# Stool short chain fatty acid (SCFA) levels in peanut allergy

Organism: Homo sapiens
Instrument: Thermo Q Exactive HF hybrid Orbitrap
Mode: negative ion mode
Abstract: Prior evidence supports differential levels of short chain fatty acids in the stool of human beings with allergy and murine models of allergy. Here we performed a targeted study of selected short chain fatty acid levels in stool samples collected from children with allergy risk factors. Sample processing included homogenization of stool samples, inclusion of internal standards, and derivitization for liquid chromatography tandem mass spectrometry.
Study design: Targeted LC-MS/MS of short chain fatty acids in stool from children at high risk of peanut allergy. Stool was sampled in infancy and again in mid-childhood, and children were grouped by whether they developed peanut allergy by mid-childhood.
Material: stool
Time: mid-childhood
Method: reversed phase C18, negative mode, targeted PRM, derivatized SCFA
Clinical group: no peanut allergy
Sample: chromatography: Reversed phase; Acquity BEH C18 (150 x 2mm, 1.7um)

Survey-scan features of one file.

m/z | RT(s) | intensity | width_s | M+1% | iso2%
184.896 | 251 | 1.4e4 | 9 | - | -
229.874 | 252 | 1.7e4 | 13 | - | -
321.095 | 252 | 1.4e4 | 4 | - | -
183.067 | 252 | 1.2e4 | 3 | - | -
253.955 | 252 | 1.9e4 | 14 | - | -
202.928 | 252 | 1.4e4 | 7 | - | -
186.043 | 252 | 1.4e4 | 3 | - | -
309.857 | 252 | 3.1e4 | 15 | - | -
193.815 | 252 | 3.1e4 | 15 | - | -
245.863 | 252 | 2.0e4 | 16 | - | -
265.890 | 252 | 2.0e4 | 18 | - | -
236.878 | 252 | 1.7e4 | 10 | - | -
273.953 | 252 | 1.6e4 | 5 | - | -
209.926 | 252 | 1.5e4 | 3 | - | -
277.877 | 252 | 1.4e4 | 8 | - | -
300.902 | 252 | 1.2e4 | 2 | - | -
291.865 | 252 | 1.2e4 | 7 | - | -
151.039 | 252 | 1.1e4 | 3 | - | -
261.851 | 253 | 4.4e4 | 14 | - | -
349.937 | 253 | 1.7e4 | 14 | - | -
193.932 | 253 | 1.5e4 | 9 | - | -
275.874 | 253 | 1.3e4 | 5 | - | -
154.050 | 253 | 1.2e4 | 4 | - | -
266.883 | 253 | 1.7e4 | 11 | - | -
200.094 | 253 | 1.4e4 | 5 | - | -
246.886 | 254 | 3.0e4 | 24 | - | -
247.924 | 254 | 2.2e4 | 17 | - | -
176.960 | 254 | 1.9e4 | 20 | - | -
331.933 | 254 | 1.8e4 | 17 | - | -
273.918 | 254 | 1.5e4 | 3 | - | -
218.947 | 254 | 1.4e4 | 5 | - | -
170.985 | 254 | 1.2e4 | 4 | - | -
209.935 | 254 | 1.7e4 | 15 | - | -
246.848 | 254 | 1.7e4 | 8 | - | -
202.062 | 255 | 1.3e4 | 5 | - | -
199.921 | 255 | 1.6e4 | 7 | - | -
163.026 | 255 | 1.6e4 | 6 | - | -
255.867 | 256 | 3.0e4 | 15 | - | -
261.074 | 256 | 1.6e4 | 3 | - | -
269.882 | 256 | 1.5e4 | 9 | - | -
169.833 | 256 | 1.9e4 | 14 | - | -
309.870 | 256 | 1.9e4 | 19 | - | -
171.077 | 256 | 1.4e4 | 3 | - | -
190.975 | 256 | 1.3e4 | 1 | - | -
358.841 | 256 | 1.2e4 | 2 | - | -
248.900 | 257 | 1.6e4 | 20 | - | -
292.069 | 257 | 1.4e4 | 8 | - | -
194.927 | 257 | 1.9e4 | 14 | - | -
179.093 | 257 | 1.5e4 | 8 | - | -
188.094 | 257 | 1.7e4 | 7 | - | -
333.096 | 257 | 1.4e4 | 3 | - | -
240.062 | 258 | 5.3e4 | 7 | - | -
183.077 | 258 | 1.6e4 | 3 | - | -
216.909 | 258 | 1.6e4 | 14 | - | -
170.047 | 258 | 1.5e4 | 2 | - | -
163.070 | 258 | 1.2e4 | 3 | - | -
167.836 | 258 | 2.4e4 | 18 | - | -
252.903 | 258 | 1.6e4 | 13 | - | -
154.050 | 258 | 1.6e4 | 2 | - | -
154.014 | 258 | 1.6e4 | 5 | - | -
186.043 | 258 | 1.6e4 | 5 | - | -
153.868 | 258 | 1.6e4 | 4 | - | -
245.068 | 258 | 1.4e4 | 2 | - | -
312.095 | 258 | 1.3e4 | 4 | - | -
182.921 | 259 | 3.2e4 | 2 | - | -
236.067 | 259 | 1.6e4 | 2 | - | -
252.110 | 259 | 1.5e4 | 3 | - | -
158.056 | 260 | 3.4e4 | 4 | - | -
163.897 | 260 | 2.0e4 | 13 | - | -
192.060 | 260 | 1.5e4 | 2 | - | -
263.104 | 260 | 1.9e4 | 27 | - | -
194.076 | 260 | 1.7e4 | 2 | - | -
274.937 | 260 | 1.6e4 | 3 | - | -
161.056 | 260 | 2.1e4 | 2 | - | -
182.921 | 260 | 2.6e4 | 2 | - | -
156.915 | 260 | 1.4e4 | 3 | - | -
299.090 | 261 | 1.6e4 | 3 | - | -
160.014 | 261 | 1.6e4 | 4 | - | -
165.006 | 261 | 1.4e4 | 3 | - | -
215.042 | 261 | 1.8e4 | 3 | - | -
193.036 | 261 | 1.7e4 | 3 | - | -
183.934 | 261 | 1.7e4 | 13 | - | -
227.042 | 261 | 1.5e4 | 3 | - | -
257.116 | 261 | 1.3e4 | 1 | - | -
153.868 | 261 | 1.6e4 | 4 | - | -
169.036 | 261 | 1.4e4 | 2 | - | -
154.013 | 261 | 1.3e4 | 2 | - | -
316.874 | 261 | 1.3e4 | 2 | - | -
239.129 | 261 | 1.4e4 | 2 | - | -
310.079 | 262 | 1.5e4 | 4 | - | -
329.101 | 263 | 1.4e4 | 1 | - | -
186.043 | 263 | 1.6e4 | 2 | - | -
182.921 | 263 | 2.1e4 | 4 | - | -
203.034 | 263 | 2.0e4 | 6 | - | -
233.104 | 263 | 1.5e4 | 3 | - | -
200.965 | 263 | 1.5e4 | 3 | - | -
232.944 | 263 | 1.4e4 | 4 | - | -
225.055 | 264 | 1.6e4 | 3 | - | -
269.079 | 264 | 1.4e4 | 2 | - | -
304.116 | 264 | 1.4e4 | 2 | - | -
158.056 | 264 | 3.6e4 | 5 | - | -
188.067 | 264 | 2.1e4 | 11 | - | -
173.023 | 264 | 1.6e4 | 3 | - | -
190.020 | 264 | 1.5e4 | 3 | - | -
273.953 | 265 | 1.7e4 | 7 | - | -
192.035 | 265 | 1.3e4 | 1 | - | -
235.047 | 265 | 1.6e4 | 3 | - | -
202.047 | 265 | 1.4e4 | 4 | - | -
163.907 | 265 | 2.6e4 | 41 | - | -
160.014 | 265 | 2.1e4 | 5 | - | -
299.090 | 265 | 2.1e4 | 2 | - | -
315.121 | 265 | 2.0e4 | 4 | - | -
202.083 | 265 | 2.0e4 | 7 | - | -
267.110 | 265 | 2.0e4 | 4 | - | -
211.073 | 265 | 1.8e4 | 3 | - | -
204.041 | 265 | 1.6e4 | 8 | - | -
163.027 | 266 | 2.3e4 | 12 | - | -
187.006 | 266 | 2.0e4 | 5 | - | -
226.058 | 266 | 2.1e4 | 6 | - | -
347.111 | 266 | 1.9e4 | 9 | - | -
271.068 | 266 | 1.9e4 | 4 | - | -
161.055 | 267 | 2.7e4 | 12 | - | -
160.892 | 267 | 2.3e4 | 3 | - | -
281.100 | 267 | 2.3e4 | 1 | - | -
295.080 | 267 | 1.9e4 | 5 | - | -
244.094 | 267 | 1.8e4 | 4 | - | -
298.079 | 267 | 1.7e4 | 4 | - | -
190.020 | 267 | 1.7e4 | 3 | - | -
209.104 | 268 | 2.1e4 | 2 | - | -
245.045 | 268 | 1.9e4 | 3 | - | -
152.001 | 269 | 1.8e4 | 9 | - | -
227.042 | 269 | 1.6e4 | 1 | - | -
255.110 | 269 | 2.1e4 | 3 | - | -
306.121 | 269 | 2.0e4 | 3 | - | -
206.076 | 269 | 2.0e4 | 7 | - | -
285.084 | 269 | 1.9e4 | 12 | - | -
310.079 | 269 | 1.7e4 | 3 | - | -
171.957 | 269 | 2.2e4 | 3 | - | -
188.067 | 269 | 2.6e4 | 4 | - | -
186.044 | 269 | 2.4e4 | 4 | - | -
173.023 | 269 | 2.2e4 | 6 | - | -
182.093 | 269 | 1.9e4 | 5 | - | -
218.078 | 269 | 1.9e4 | 2 | - | -
271.105 | 270 | 2.2e4 | 4 | - | -
240.099 | 270 | 1.6e4 | 2 | - | -
195.002 | 270 | 2.4e4 | 27 | - | -
183.077 | 270 | 2.4e4 | 11 | - | -
228.099 | 270 | 2.1e4 | 3 | - | -
208.934 | 270 | 2.0e4 | 3 | - | -
294.121 | 270 | 2.0e4 | 5 | - | -
171.002 | 270 | 1.9e4 | 2 | - | -
163.070 | 270 | 1.8e4 | 2 | - | -
244.094 | 271 | 2.7e4 | 4 | - | -
330.096 | 271 | 1.9e4 | 4 | - | -
155.009 | 271 | 3.5e4 | 32 | - | -
199.073 | 271 | 2.4e4 | 4 | - | -
161.056 | 272 | 3.0e4 | 13 | - | -
277.094 | 272 | 2.6e4 | 6 | - | -
209.018 | 272 | 2.4e4 | 18 | - | -
285.074 | 272 | 2.2e4 | 4 | - | -
204.035 | 272 | 2.2e4 | 7 | - | -
158.056 | 272 | 5.2e4 | 8 | - | -
304.116 | 272 | 2.5e4 | 4 | - | -
258.063 | 272 | 2.5e4 | 7 | - | -
212.983 | 272 | 2.2e4 | 4 | - | -
151.014 | 272 | 5.0e4 | 52 | - | -
188.067 | 272 | 3.6e4 | 5 | - | -
199.073 | 272 | 3.0e4 | 3 | - | -
347.111 | 272 | 3.0e4 | 43 | - | -
160.014 | 272 | 3.0e4 | 29 | - | -
302.090 | 272 | 2.8e4 | 9 | - | -
257.958 | 272 | 2.8e4 | 23 | - | -
187.039 | 272 | 2.4e4 | 7 | - | -
298.079 | 272 | 2.1e4 | 2 | - | -
231.063 | 272 | 1.8e4 | 1 | - | -
325.117 | 272 | 1.8e4 | 2 | - | -
171.933 | 273 | 3.9e4 | 60 | - | -
228.052 | 273 | 2.3e4 | 8 | - | -
163.027 | 273 | 2.3e4 | 11 | - | -
202.047 | 273 | 2.2e4 | 2 | - | -
158.056 | 273 | 4.5e4 | 2 | - | -
188.082 | 273 | 2.3e4 | 2 | - | -
310.079 | 273 | 2.2e4 | 4 | - | -
255.110 | 273 | 2.2e4 | 3 | - | -
175.051 | 273 | 1.9e4 | 3 | - | -
199.039 | 273 | 2.6e4 | 18 | - | -
348.106 | 274 | 2.4e4 | 4 | - | -
171.052 | 274 | 2.1e4 | 12 | - | -
306.096 | 274 | 2.1e4 | 2 | - | -
173.020 | 274 | 4.5e4 | 31 | - | -
174.025 | 274 | 3.4e4 | 47 | - | -
217.050 | 274 | 2.2e4 | 15 | - | -
263.104 | 274 | 2.1e4 | 3 | - | -
158.056 | 275 | 4.6e4 | 1 | - | -
215.042 | 275 | 2.5e4 | 19 | - | -
213.055 | 275 | 2.3e4 | 2 | - | -
313.117 | 275 | 2.1e4 | 2 | - | -
262.912 | 275 | 2.1e4 | 2 | - | -
212.983 | 275 | 2.2e4 | 5 | - | -
199.047 | 275 | 3.4e4 | 75 | - | -
188.067 | 275 | 2.9e4 | 3 | - | -
256.069 | 275 | 2.8e4 | 19 | - | -
322.116 | 275 | 2.8e4 | 13 | - | -
321.132 | 275 | 2.1e4 | 3 | - | -
199.073 | 276 | 3.4e4 | 2 | - | -
206.033 | 276 | 2.9e4 | 32 | - | -
204.041 | 276 | 2.7e4 | 13 | - | -
362.122 | 276 | 2.4e4 | 7 | - | -
351.106 | 276 | 2.1e4 | 4 | - | -
307.080 | 276 | 2.8e4 | 10 | - | -
158.071 | 276 | 2.7e4 | 9 | - | -
297.111 | 276 | 2.7e4 | 6 | - | -
171.077 | 276 | 2.5e4 | 22 | - | -
173.023 | 276 | 2.2e4 | 3 | - | -
285.084 | 276 | 2.6e4 | 10 | - | -
226.047 | 276 | 4.7e4 | 37 | - | -
163.009 | 276 | 3.7e4 | 51 | - | -
313.106 | 276 | 3.1e4 | 12 | - | -
188.067 | 276 | 2.9e4 | 2 | - | -
226.058 | 276 | 2.7e4 | 13 | - | -
203.034 | 276 | 2.5e4 | 13 | - | -
205.036 | 276 | 2.5e4 | 12 | - | -
255.110 | 276 | 2.5e4 | 5 | - | -
187.039 | 276 | 2.4e4 | 3 | - | -
299.100 | 276 | 2.4e4 | 7 | - | -
205.084 | 276 | 2.3e4 | 1 | - | -
218.078 | 276 | 2.2e4 | 4 | - | -
174.051 | 277 | 3.3e4 | 14 | - | -
298.079 | 277 | 2.7e4 | 2 | - | -
283.068 | 277 | 2.6e4 | 19 | - | -
182.093 | 277 | 2.6e4 | 8 | - | -
228.099 | 277 | 2.5e4 | 1 | - | -
171.052 | 277 | 2.3e4 | 5 | - | -
187.941 | 277 | 2.1e4 | 4 | - | -
245.045 | 277 | 1.9e4 | 2 | - | -
202.083 | 277 | 2.2e4 | 4 | - | -
355.128 | 277 | 2.0e4 | 3 | - | -
209.018 | 277 | 2.4e4 | 3 | - | -
172.072 | 278 | 3.5e4 | 27 | - | -
243.089 | 278 | 2.5e4 | 2 | - | -
171.002 | 278 | 2.2e4 | 2 | - | -
280.069 | 278 | 3.9e4 | 52 | - | -
188.067 | 278 | 2.9e4 | 1 | - | -
297.111 | 278 | 2.8e4 | 8 | - | -
227.042 | 278 | 2.2e4 | 9 | - | -
171.957 | 278 | 1.9e4 | 2 | - | -
303.085 | 279 | 4.1e4 | 77 | - | -
199.073 | 279 | 3.4e4 | 4 | - | -
265.058 | 279 | 3.1e4 | 31 | - | -
202.047 | 279 | 2.3e4 | 2 | - | -
183.077 | 279 | 2.3e4 | 7 | - | -
193.061 | 279 | 2.2e4 | 2 | - | -
310.079 | 279 | 2.6e4 | 5 | - | -
262.058 | 279 | 2.5e4 | 7 | - | -
321.132 | 279 | 2.3e4 | 5 | - | -
271.068 | 279 | 2.1e4 | 11 | - | -
211.047 | 280 | 5.1e4 | 49 | - | -
281.089 | 280 | 4.6e4 | 43 | - | -
222.052 | 280 | 4.6e4 | 47 | - | -
229.058 | 280 | 4.4e4 | 57 | - | -
257.089 | 280 | 4.4e4 | 52 | - | -
309.095 | 280 | 3.8e4 | 46 | - | -
175.027 | 280 | 3.2e4 | 33 | - | -
267.085 | 280 | 2.9e4 | 7 | - | -
261.099 | 280 | 2.8e4 | 15 | - | -
170.012 | 280 | 2.8e4 | 69 | - | -
245.116 | 280 | 2.6e4 | 11 | - | -
260.090 | 280 | 2.6e4 | 7 | - | -
288.085 | 280 | 2.5e4 | 6 | - | -
279.110 | 280 | 2.4e4 | 3 | - | -
256.069 | 280 | 2.4e4 | 3 | - | -
326.111 | 280 | 2.4e4 | 3 | - | -
223.047 | 280 | 4.0e4 | 47 | - | -
315.085 | 280 | 2.2e4 | 6 | - | -
299.126 | 280 | 2.0e4 | 3 | - | -
230.078 | 280 | 4.3e4 | 67 | - | -
199.073 | 280 | 4.1e4 | 4 | - | -
333.096 | 280 | 3.9e4 | 41 | - | -
185.067 | 280 | 3.6e4 | 64 | - | -
208.036 | 280 | 2.9e4 | 27 | - | -
235.047 | 280 | 2.8e4 | 14 | - | -
295.116 | 280 | 2.8e4 | 5 | - | -
257.958 | 280 | 2.5e4 | 3 | - | -
238.073 | 280 | 2.4e4 | 4 | - | -
204.036 | 280 | 2.4e4 | 3 | - | -
297.084 | 280 | 2.2e4 | 5 | - | -
201.063 | 281 | 2.2e4 | 3 | - | -
214.047 | 281 | 4.1e4 | 47 | - | -
270.085 | 281 | 3.4e4 | 48 | - | -
362.122 | 281 | 3.0e4 | 5 | - | -
320.100 | 282 | 5.1e4 | 17 | - | -
312.095 | 282 | 2.8e4 | 32 | - | -
288.074 | 282 | 2.7e4 | 16 | - | -
302.090 | 282 | 2.6e4 | 3 | - | -
291.085 | 282 | 5.3e4 | 46 | - | -
241.058 | 282 | 4.9e4 | 47 | - | -
253.058 | 282 | 4.6e4 | 34 | - | -
188.067 | 282 | 4.0e4 | 6 | - | -
295.105 | 282 | 3.0e4 | 12 | - | -
330.096 | 282 | 3.0e4 | 33 | - | -
195.060 | 282 | 3.0e4 | 58 | - | -
217.050 | 282 | 2.7e4 | 3 | - | -
355.127 | 282 | 2.4e4 | 6 | - | -
265.069 | 282 | 2.2e4 | 2 | - | -
269.089 | 282 | 5.2e4 | 54 | - | -
240.074 | 282 | 5.2e4 | 64 | - | -
245.068 | 282 | 4.9e4 | 17 | - | -
196.036 | 282 | 4.7e4 | 50 | - | -
268.105 | 282 | 4.7e4 | 13 | - | -
216.062 | 282 | 4.7e4 | 43 | - | -
163.025 | 282 | 4.3e4 | 38 | - | -
268.069 | 282 | 4.0e4 | 50 | - | -
210.063 | 282 | 3.9e4 | 51 | - | -
273.074 | 282 | 3.8e4 | 56 | - | -
181.036 | 282 | 3.8e4 | 41 | - | -
215.034 | 282 | 3.7e4 | 58 | - | -
231.052 | 282 | 3.7e4 | 43 | - | -
249.074 | 282 | 3.6e4 | 71 | - | -
250.058 | 282 | 3.6e4 | 54 | - | -
215.079 | 282 | 3.6e4 | 26 | - | -
243.089 | 282 | 3.6e4 | 6 | - | -
340.116 | 282 | 3.5e4 | 5 | - | -
188.082 | 282 | 3.5e4 | 8 | - | -
218.034 | 282 | 3.4e4 | 44 | - | -
271.105 | 282 | 3.3e4 | 7 | - | -
174.051 | 282 | 3.2e4 | 9 | - | -
358.127 | 282 | 3.2e4 | 66 | - | -
214.039 | 282 | 2.9e4 | 21 | - | -
324.095 | 282 | 2.9e4 | 14 | - | -
254.078 | 282 | 2.7e4 | 41 | - | -
218.057 | 282 | 2.7e4 | 18 | - | -
324.122 | 282 | 2.6e4 | 2 | - | -
325.117 | 282 | 2.6e4 | 2 | - | -
177.066 | 282 | 2.6e4 | 2 | - | -
254.068 | 282 | 2.5e4 | 3 | - | -
277.069 | 282 | 2.4e4 | 6 | - | -
203.034 | 282 | 2.4e4 | 3 | - | -
173.023 | 282 | 2.3e4 | 5 | - | -
199.073 | 282 | 4.3e4 | 4 | - | -
326.101 | 282 | 3.0e4 | 10 | - | -
171.957 | 282 | 2.5e4 | 6 | - | -
249.110 | 283 | 2.5e4 | 8 | - | -
158.056 | 283 | 5.1e4 | 2 | - | -
193.036 | 283 | 4.0e4 | 70 | - | -
306.085 | 283 | 3.9e4 | 49 | - | -
313.117 | 283 | 2.8e4 | 6 | - | -
275.126 | 283 | 2.8e4 | 3 | - | -
236.115 | 283 | 2.2e4 | 2 | - | -
241.050 | 283 | 3.6e4 | 59 | - | -
256.069 | 283 | 2.7e4 | 4 | - | -
151.070 | 283 | 2.6e4 | 8 | - | -
244.094 | 283 | 2.5e4 | 12 | - | -
212.983 | 283 | 2.4e4 | 9 | - | -
171.052 | 283 | 2.2e4 | 3 | - | -
304.116 | 284 | 3.0e4 | 9 | - | -
211.062 | 284 | 2.5e4 | 6 | - | -
239.068 | 284 | 2.4e4 | 12 | - | -
199.981 | 284 | 2.0e4 | 3 | - | -
171.002 | 284 | 2.2e4 | 6 | - | -
160.070 | 284 | 2.1e4 | 3 | - | -
226.050 | 284 | 2.1e4 | 3 | - | -
330.132 | 284 | 3.1e4 | 78 | - | -
161.055 | 284 | 3.0e4 | 7 | - | -
206.076 | 284 | 3.0e4 | 14 | - | -
204.041 | 284 | 2.9e4 | 3 | - | -
172.036 | 284 | 2.6e4 | 28 | - | -
231.063 | 284 | 2.6e4 | 2 | - | -
203.076 | 284 | 2.4e4 | 4 | - | -
310.079 | 284 | 2.4e4 | 4 | - | -
248.887 | 284 | 2.1e4 | 3 | - | -
162.893 | 284 | 1.9e4 | 3 | - | -
188.067 | 284 | 2.9e4 | 5 | - | -
219.100 | 284 | 2.4e4 | 9 | - | -
299.126 | 284 | 2.1e4 | 3 | - | -
232.935 | 285 | 2.4e4 | 4 | - | -
307.856 | 285 | 2.9e4 | 10 | - | -
191.931 | 285 | 3.0e4 | 4 | - | -
470.252 | 285 | 2.3e4 | 2 | - | -
221.903 | 286 | 2.3e4 | 3 | - | -
188.912 | 286 | 3.5e4 | 48 | - | -
299.100 | 286 | 2.2e4 | 2 | - | -
295.080 | 286 | 2.1e4 | 2 | - | -
163.907 | 287 | 2.3e4 | 4 | - | -
206.972 | 287 | 2.1e4 | 2 | - | -
236.115 | 287 | 2.0e4 | 3 | - | -
188.067 | 287 | 3.9e4 | 3 | - | -
315.085 | 287 | 2.8e4 | 3 | - | -
183.077 | 287 | 2.6e4 | 10 | - | -
202.046 | 287 | 2.4e4 | 3 | - | -
343.127 | 287 | 2.3e4 | 4 | - | -
228.062 | 287 | 5.2e4 | 53 | - | -
292.069 | 287 | 4.7e4 | 10 | - | -
238.058 | 287 | 4.6e4 | 43 | - | -
199.073 | 287 | 4.0e4 | 6 | - | -
242.078 | 287 | 3.8e4 | 41 | - | -
202.083 | 287 | 3.3e4 | 10 | - | -
294.121 | 287 | 3.3e4 | 82 | - | -
362.876 | 287 | 2.1e4 | 4 | - | -
205.084 | 288 | 2.9e4 | 10 | - | -
307.080 | 288 | 2.3e4 | 4 | - | -
